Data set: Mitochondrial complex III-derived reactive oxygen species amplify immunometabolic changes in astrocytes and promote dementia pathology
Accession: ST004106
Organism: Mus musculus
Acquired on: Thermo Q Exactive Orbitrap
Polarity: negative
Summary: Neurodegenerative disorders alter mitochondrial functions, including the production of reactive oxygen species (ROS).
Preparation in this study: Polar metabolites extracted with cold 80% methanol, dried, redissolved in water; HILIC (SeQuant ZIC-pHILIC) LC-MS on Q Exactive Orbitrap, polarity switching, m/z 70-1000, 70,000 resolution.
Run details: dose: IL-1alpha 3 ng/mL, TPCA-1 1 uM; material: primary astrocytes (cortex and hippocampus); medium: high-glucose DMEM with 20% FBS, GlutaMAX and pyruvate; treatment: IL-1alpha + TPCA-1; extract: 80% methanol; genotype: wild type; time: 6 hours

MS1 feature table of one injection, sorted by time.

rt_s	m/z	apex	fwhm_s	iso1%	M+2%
835	306.908	3.5e5	19	-	-
835	394.924	1.9e5	13	-	-
835	304.944	1.9e5	15	-	-
835	402.921	1.9e5	18	-	-
835	290.948	8.6e4	20	-	-
835	445.004	4.3e4	14	-	-
835	500.883	4.2e4	15	-	-
835	402.908	4.0e4	15	-	-
835	502.860	3.8e4	8	-	-
835	266.976	3.6e4	11	-	-
835	522.882	3.3e4	12	-	-
836	404.885	1.4e5	18	-	-
836	118.998	1.0e5	18	-	-
836	184.979	9.3e4	10	-	-
836	424.903	3.9e4	17	-	-
836	114.936	3.8e4	18	-	-
836	140.072	2.8e4	36	-	-
836	89.025	2.6e4	9	-	-
838	366.936	7.0e4	21	-	-
838	402.896	6.5e4	31	-	-
838	135.031	3.7e4	16	-	-
838	368.925	3.6e4	27	-	-
838	150.002	3.1e4	236	-	-
838	308.057	2.9e4	51	-	-
838	225.999	2.8e4	10	-	-
839	440.132	2.3e5	16	24	-
839	149.009	1.5e5	15	-	-
839	626.125	1.1e5	14	26	-
839	489.076	9.1e4	12	-	-
839	306.999	3.2e4	9	-	-
839	194.955	3.1e4	17	-	-
839	193.072	2.6e4	251	-	-
839	436.827	2.5e4	23	-	-
840	219.562	3.9e5	14	19	-
840	116.035	2.7e5	255	-	-
840	538.109	1.3e5	14	22	-
841	136.891	2.9e5	7	-	-
841	236.023	1.8e5	13	-	-
841	154.928	1.5e5	20	-	-
841	401.060	1.3e5	13	-	-
841	156.925	5.4e4	21	-	-
841	285.073	4.8e4	13	-	-
841	274.887	3.8e4	18	-	-
841	275.088	3.4e4	8	-	-
841	354.838	3.1e4	20	-	-
841	132.868	2.9e4	21	-	-
843	303.083	2.8e5	13	13	-
843	208.934	1.7e5	20	-	-
843	210.931	6.5e4	20	-	-
843	256.917	3.1e4	16	-	-
844	165.040	6.9e4	21	-	-
844	128.040	3.0e4	35	-	-
845	314.880	2.9e5	18	-	-
845	252.924	2.0e5	18	-	-
845	238.981	1.6e5	74	15	-
845	209.030	1.3e5	20	-	-
845	588.075	1.0e5	17	19	-
845	195.906	8.1e4	50	-	-
845	356.861	7.2e4	25	-	-
845	410.880	5.7e4	26	-	-
845	175.946	4.9e4	25	-	-
845	312.891	4.5e4	18	-	-
845	352.849	3.8e4	26	-	-
845	374.847	3.7e4	14	-	-
845	432.856	3.3e4	20	-	-
845	137.940	3.2e4	22	-	-
845	315.879	3.1e4	14	-	-
845	436.840	2.7e4	27	-	-
845	192.911	2.6e4	26	-	-
847	336.887	1.8e5	29	-	-
847	640.140	1.5e5	14	24	-
847	454.838	7.5e4	54	-	-
847	242.007	5.0e4	14	-	-
847	272.924	4.3e4	20	-	-
847	176.944	4.2e4	56	-	-
847	476.821	2.8e4	20	-	-
847	179.019	2.8e4	8	-	-
847	358.887	2.8e4	20	-	-
848	215.033	1.4e5	7	-	-
848	277.033	7.3e4	7	-	-
848	374.913	3.1e4	23	-	-
848	178.940	2.6e4	20	-	-
848	294.927	2.5e4	10	-	-
849	198.918	1.7e5	59	-	-
849	450.981	1.2e5	12	-	-
849	394.846	8.8e4	20	-	-
849	232.902	5.4e4	29	-	-
849	256.910	4.5e4	22	-	-
849	374.986	3.5e4	10	-	-
849	456.832	3.3e4	20	-	-
849	258.926	2.9e4	21	-	-
849	396.854	2.7e4	18	-	-
849	121.040	2.6e4	39	-	-
851	276.937	1.4e5	58	-	-
851	234.914	1.1e5	17	-	-
851	434.851	1.1e5	29	-	-
851	175.998	9.5e4	14	-	-
851	260.975	7.8e4	27	-	-
851	272.883	5.4e4	44	-	-
851	570.941	4.7e4	12	-	-
